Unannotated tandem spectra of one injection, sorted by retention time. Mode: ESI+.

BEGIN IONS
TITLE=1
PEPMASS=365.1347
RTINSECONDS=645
95.087 62
111.119 67
124.935 37
142.868 49
150.119 36
151.075 31
183.188 100
184.172 64
184.890 53
186.179 36
211.091 74
257.240 60
257.266 66
275.052 49
284.300 45
309.180 44
319.990 36
321.161 32
326.355 72
350.328 30
351.311 60
363.161 46
END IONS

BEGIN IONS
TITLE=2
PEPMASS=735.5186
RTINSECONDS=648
99.078 40
117.091 45
153.046 31
166.012 33
175.038 31
184.073 60
206.133 37
348.179 46
351.740 36
368.343 32
376.182 55
399.192 31
414.205 31
432.239 31
457.312 36
462.851 32
551.686 31
563.425 32
667.619 33
673.461 32
679.438 34
693.679 35
733.363 48
733.485 100
733.524 36
733.537 65
733.996 32
735.509 82
END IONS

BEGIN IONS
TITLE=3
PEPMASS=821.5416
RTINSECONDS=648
93.071 14
117.088 17
186.130 15
197.115 15
229.153 17
233.115 14
238.970 18
256.167 18
261.168 20
265.108 15
306.199 17
375.193 18
380.254 16
403.202 14
416.036 17
441.396 17
458.299 15
506.334 17
513.877 21
518.299 24
544.658 14
667.537 15
709.068 14
720.553 14
817.562 17
818.568 21
819.520 33
821.535 100
END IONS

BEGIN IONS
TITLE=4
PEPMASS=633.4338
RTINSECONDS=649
105.036 7
116.060 7
150.090 8
158.968 7
170.094 8
175.032 9
186.125 10
190.131 7
210.053 8
226.043 10
226.952 8
227.120 8
323.296 7
341.263 8
409.187 7
409.197 11
410.189 10
427.754 9
462.325 7
491.314 7
506.325 7
521.311 35
523.313 13
572.436 9
577.386 12
631.406 19
631.496 13
633.435 100
END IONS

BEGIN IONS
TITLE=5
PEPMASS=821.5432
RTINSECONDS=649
87.042 12
115.073 12
175.127 11
181.085 12
200.121 25
231.098 12
233.166 12
235.098 17
244.154 12
245.081 12
247.833 11
263.089 16
265.103 16
282.277 12
283.118 18
325.130 10
341.202 13
353.248 11
429.277 11
476.252 17
535.276 13
592.383 10
661.459 12
709.433 11
817.553 21
818.567 29
819.522 53
821.546 100
END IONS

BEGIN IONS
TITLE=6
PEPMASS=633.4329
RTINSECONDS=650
90.973 7
184.059 6
184.099 7
193.122 7
228.924 6
235.119 6
246.136 6
266.141 7
267.008 6
287.234 7
373.192 7
405.259 6
409.185 8
434.337 6
447.229 9
449.923 6
465.008 6
476.347 7
482.951 7
519.810 8
521.076 6
521.305 22
522.310 10
523.315 10
563.443 6
591.333 6
631.401 27
633.433 100
END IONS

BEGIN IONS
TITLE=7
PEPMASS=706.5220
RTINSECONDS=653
115.078 6
135.115 7
176.069 6
186.124 6
234.147 7
265.311 7
288.120 7
297.121 7
302.705 8
306.134 10
306.212 6
322.194 7
347.115 6
352.143 8
436.270 8
438.284 10
482.270 17
482.334 8
548.389 8
550.399 7
551.417 7
591.302 9
594.395 23
595.404 12
702.507 15
703.505 13
704.512 10
706.519 100
END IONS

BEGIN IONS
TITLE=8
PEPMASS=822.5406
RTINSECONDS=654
87.043 25
100.956 22
265.105 34
283.122 63
289.103 21
293.172 23
364.168 27
389.224 22
399.194 21
454.263 28
556.944 25
622.436 24
649.369 28
737.392 22
737.489 26
738.542 22
760.495 26
762.508 24
765.339 24
818.560 40
818.604 61
819.421 29
819.518 69
819.569 54
819.633 21
820.541 97
820.620 24
822.539 100
END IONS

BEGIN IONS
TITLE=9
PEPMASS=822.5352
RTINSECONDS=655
87.044 17
133.082 19
152.071 17
171.082 19
233.177 21
237.112 17
260.157 19
265.105 26
277.132 18
283.113 47
322.129 25
380.755 17
393.226 19
455.262 19
477.313 37
487.318 22
593.749 17
615.476 23
646.377 20
759.487 32
761.507 21
762.502 36
817.622 17
818.615 28
819.522 93
819.577 47
820.537 100
822.541 72
END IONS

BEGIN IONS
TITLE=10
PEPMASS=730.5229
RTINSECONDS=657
115.081 5
157.123 10
166.094 5
203.132 5
234.227 5
235.094 5
241.083 5
250.110 5
255.084 8
257.100 5
260.823 6
305.187 5
387.204 5
427.211 5
441.007 5
462.529 5
541.414 5
583.383 5
589.521 10
590.951 5
619.395 7
641.034 5
675.469 6
685.424 7
710.470 5
727.966 5
728.504 19
730.521 100
END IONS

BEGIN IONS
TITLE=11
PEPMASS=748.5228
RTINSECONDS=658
206.884 8
216.924 11
222.114 10
226.955 8
245.121 8
284.817 9
313.181 11
314.202 8
330.156 13
371.171 9
408.997 9
494.381 8
533.000 8
536.821 8
541.354 8
554.404 14
555.417 8
577.401 8
636.396 9
667.540 8
688.514 11
689.520 10
691.515 10
724.297 9
744.537 14
746.482 8
746.532 8
748.532 100
END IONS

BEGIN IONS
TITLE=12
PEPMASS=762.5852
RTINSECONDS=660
111.849 14
125.135 17
137.036 12
175.135 13
179.108 14
184.071 22
233.178 13
255.156 13
258.885 14
273.143 15
322.713 19
337.232 13
405.266 13
464.271 16
495.265 15
504.398 22
521.271 14
541.506 13
605.376 13
606.475 17
661.524 14
702.560 14
758.663 14
759.677 14
760.522 25
760.595 18
760.745 15
762.585 100
END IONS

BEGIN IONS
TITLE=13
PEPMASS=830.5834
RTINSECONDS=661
87.044 11
117.092 12
157.123 13
163.151 14
189.115 12
226.951 15
236.089 12
243.936 11
334.176 13
389.249 11
407.122 12
442.152 10
468.143 12
481.934 11
494.920 11
553.390 16
593.384 15
598.893 11
661.432 11
679.427 11
708.479 11
761.552 11
766.970 11
770.551 12
771.298 11
774.549 21
802.567 16
830.572 100
END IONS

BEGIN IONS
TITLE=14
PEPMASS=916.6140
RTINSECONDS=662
145.086 12
150.068 14
193.088 17
200.126 15
286.211 13
378.195 14
421.229 15
472.258 15
499.224 13
525.286 15
542.803 14
574.372 12
575.925 16
648.439 15
656.513 14
698.955 13
700.075 13
705.514 12
731.264 12
735.490 18
738.502 12
764.528 12
835.619 12
856.562 13
878.620 13
882.743 13
914.600 23
916.611 100
END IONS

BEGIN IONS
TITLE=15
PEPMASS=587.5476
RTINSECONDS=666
123.029 11
139.072 15
147.080 14
193.124 12
197.198 11
201.106 10
221.226 10
223.093 11
296.937 12
323.163 13
325.049 10
353.172 10
364.150 10
384.003 12
385.746 11
387.196 11
400.260 12
428.358 11
429.284 15
431.387 11
463.307 11
478.357 11
584.858 14
584.891 11
585.403 19
585.470 11
585.540 11
587.547 100
END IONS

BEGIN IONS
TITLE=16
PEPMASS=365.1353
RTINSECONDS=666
149.139 50
158.067 44
161.123 54
168.075 87
183.188 100
184.193 60
184.882 81
184.955 40
218.077 69
264.764 90
295.124 64
312.327 67
362.233 46
363.157 73
END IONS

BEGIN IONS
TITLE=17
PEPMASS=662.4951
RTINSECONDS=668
80.947 5
87.044 6
128.069 5
157.103 6
198.081 5
204.108 5
216.930 6
222.837 5
225.066 5
282.316 5
289.221 5
299.215 5
323.870 5
337.161 5
346.250 5
376.243 7
420.302 10
437.789 6
448.299 6
480.821 5
495.255 5
550.369 13
551.372 7
601.427 6
603.420 6
659.461 5
660.459 7
662.492 100
END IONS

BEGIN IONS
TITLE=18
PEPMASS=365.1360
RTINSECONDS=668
97.102 71
116.990 60
130.166 57
149.129 35
162.998 67
166.155 69
170.055 37
177.084 51
184.168 100
184.893 68
185.109 39
213.019 27
245.105 36
299.270 63
324.357 39
348.246 71
349.156 55
349.323 29
349.379 57
355.267 46
362.055 56
363.194 52
END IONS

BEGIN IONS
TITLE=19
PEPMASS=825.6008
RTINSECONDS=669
137.066 25
190.975 21
191.181 23
201.100 20
271.149 21
288.162 22
309.148 28
316.146 22
332.152 32
334.163 66
334.205 21
345.137 21
352.173 25
362.921 23
388.221 22
464.082 22
466.329 23
477.341 26
486.349 32
510.932 22
534.244 22
556.250 20
802.569 20
821.590 29
822.524 20
823.568 60
823.695 26
825.599 100
END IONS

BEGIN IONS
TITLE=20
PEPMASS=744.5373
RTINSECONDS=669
107.967 5
164.008 6
183.072 5
184.895 4
189.122 4
209.074 8
213.068 8
233.172 5
241.078 7
262.144 5
289.194 4
292.170 5
306.132 4
308.148 5
309.142 5
363.213 5
374.252 6
379.795 5
453.281 4
632.411 12
662.454 5
664.917 4
680.151 5
700.418 6
741.582 5
741.983 4
742.521 25
744.537 100
END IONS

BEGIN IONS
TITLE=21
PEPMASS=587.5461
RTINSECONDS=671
115.078 9
126.967 6
158.965 10
162.993 7
175.027 9
178.070 9
186.117 7
187.086 7
239.154 7
253.137 9
285.824 7
293.177 8
308.296 8
317.935 8
373.234 8
399.243 8
428.119 7
437.911 9
455.341 9
459.264 7
523.483 7
569.461 7
583.878 8
584.373 8
584.533 7
584.858 7
585.485 10
587.544 100
END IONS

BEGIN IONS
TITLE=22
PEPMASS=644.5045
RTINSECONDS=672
88.108 10
90.977 11
121.066 11
139.079 20
182.047 10
183.073 12
195.065 21
196.069 11
211.059 35
213.074 100
231.085 17
343.209 12
363.199 12
423.193 13
462.280 14
474.812 10
477.336 11
507.130 12
535.321 54
537.329 18
558.278 11
587.433 12
589.428 13
602.889 10
641.432 14
641.905 11
642.405 11
642.465 26
END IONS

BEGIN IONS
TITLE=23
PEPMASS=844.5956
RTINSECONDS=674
87.046 33
115.076 22
117.089 23
132.096 23
203.127 53
215.043 19
216.149 27
244.156 23
251.088 24
255.159 19
273.205 26
312.046 20
325.128 22
327.134 19
337.221 20
348.859 22
353.803 21
432.924 20
606.892 21
649.481 23
708.467 29
762.496 24
762.610 22
783.587 38
785.597 27
838.769 20
842.591 22
844.607 100
END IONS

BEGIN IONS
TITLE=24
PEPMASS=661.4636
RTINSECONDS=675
144.082 16
176.066 18
190.901 9
210.127 11
225.082 10
249.173 10
270.220 10
279.191 11
283.268 15
297.206 17
308.150 10
348.383 9
377.188 12
396.205 9
413.257 9
444.939 11
456.940 9
466.788 9
474.953 9
477.320 19
510.557 12
549.338 12
550.327 10
601.448 16
658.499 18
658.581 11
659.501 25
661.464 100
END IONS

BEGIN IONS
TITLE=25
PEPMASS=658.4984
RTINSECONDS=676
120.079 34
181.085 34
197.078 32
200.981 35
207.061 35
216.927 39
218.919 35
225.107 38
242.283 38
243.104 32
249.173 33
255.158 31
288.239 34
310.989 34
323.212 36
352.238 35
374.056 31
375.095 41
377.184 33
477.317 100
479.322 31
507.333 36
518.432 49
549.329 51
601.441 32
631.920 31
655.487 36
658.498 68
END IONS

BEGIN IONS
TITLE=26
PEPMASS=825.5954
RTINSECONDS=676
157.101 12
216.099 15
250.175 13
295.117 11
304.173 12
317.223 11
332.147 19
334.162 24
335.166 16
336.166 11
338.123 11
388.237 11
389.196 11
415.227 13
435.285 11
456.142 12
460.961 13
477.315 41
479.319 20
487.352 22
517.862 14
597.515 12
658.193 12
754.407 13
766.979 11
821.927 13
823.516 12
825.597 100
END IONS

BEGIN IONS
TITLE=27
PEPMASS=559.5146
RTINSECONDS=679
80.947 10
91.053 16
105.066 11
153.056 11
162.048 10
176.067 23
200.945 13
206.084 13
220.972 11
223.265 10
235.177 14
242.287 10
257.106 14
264.852 13
287.992 10
317.176 11
318.047 11
392.215 11
457.714 11
511.409 11
513.330 11
515.317 33
515.531 11
516.322 12
542.445 12
557.438 33
557.483 11
559.511 100
END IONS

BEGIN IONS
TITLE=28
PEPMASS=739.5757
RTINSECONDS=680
100.904 12
117.089 11
120.968 14
124.085 14
131.084 13
200.118 12
208.141 12
216.140 11
236.025 12
246.149 17
269.097 22
269.156 12
270.102 12
278.140 12
278.939 13
288.121 15
290.137 33
308.149 100
309.153 21
326.163 14
376.969 12
543.483 13
681.827 11
682.504 14
684.503 15
736.446 14
736.490 14
737.517 19
END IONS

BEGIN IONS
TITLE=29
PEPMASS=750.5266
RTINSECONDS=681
87.050 10
108.093 9
109.100 10
157.126 18
207.110 9
229.074 11
251.090 71
252.091 9
253.112 16
254.163 11
264.112 9
269.101 22
306.164 9
311.285 10
371.156 9
406.292 10
425.257 12
435.223 10
535.307 9
576.991 10
635.364 11
687.486 10
690.496 9
746.495 10
746.552 43
747.504 63
748.523 100
750.527 40
END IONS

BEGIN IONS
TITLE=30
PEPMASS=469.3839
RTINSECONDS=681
90.983 50
128.146 37
154.968 35
176.067 36
176.088 49
177.054 40
198.973 35
200.011 40
210.078 35
233.075 34
242.950 44
251.114 33
254.255 37
287.171 45
311.085 37
329.169 37
329.227 36
330.993 37
355.079 99
371.152 47
402.913 33
410.128 34
413.379 32
430.071 39
466.532 47
467.527 37
467.872 46
469.387 100
END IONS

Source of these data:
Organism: Pseudomonas aeruginosa
Instrument: maXis
Preparation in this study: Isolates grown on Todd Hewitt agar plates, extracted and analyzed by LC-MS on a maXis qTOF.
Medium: Todd Hewitt agar
Material: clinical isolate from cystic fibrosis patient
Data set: CF Strains Todd Hewitt Agar
Accession: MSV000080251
